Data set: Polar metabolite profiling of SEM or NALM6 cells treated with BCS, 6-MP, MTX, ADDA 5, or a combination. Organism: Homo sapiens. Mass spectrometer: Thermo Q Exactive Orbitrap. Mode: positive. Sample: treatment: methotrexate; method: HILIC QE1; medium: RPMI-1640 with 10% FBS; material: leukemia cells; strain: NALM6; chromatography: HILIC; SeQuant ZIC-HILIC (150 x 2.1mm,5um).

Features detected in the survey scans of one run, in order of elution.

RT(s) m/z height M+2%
641 234.148 7.6e4 -
641 482.996 7.5e4 -
641 480.097 7.1e4 -
641 507.259 6.5e4 -
642 229.045 7.3e5 -
642 366.066 1.2e5 -
642 706.224 9.0e4 -
642 387.064 8.1e4 -
642 112.095 7.1e4 -
642 249.107 6.5e4 -
644 155.081 4.1e5 -
644 190.034 3.7e5 -
644 189.050 1.9e5 -
644 352.087 1.6e5 -
644 147.028 1.5e5 -
644 246.001 9.6e4 -
644 274.055 7.9e4 -
644 100.039 5.9e4 -
644 190.071 5.6e4 -
644 467.114 5.5e4 -
646 85.039 8.8e5 -
646 124.124 2.9e5 -
646 183.040 1.0e5 -
646 617.947 8.9e4 -
646 132.102 8.7e4 -
646 97.039 7.0e4 -
646 474.084 7.0e4 -
647 181.008 3.4e5 -
647 230.049 7.1e4 -
647 416.082 6.3e4 -
649 347.072 7.7e5 -
649 242.641 2.6e5 -
649 484.275 9.2e4 -
649 379.098 6.7e4 -
649 188.128 5.2e4 -
650 346.087 5.5e5 -
650 537.037 3.9e5 -
650 469.129 1.2e5 -
650 404.024 7.7e4 -
650 599.002 7.3e4 -
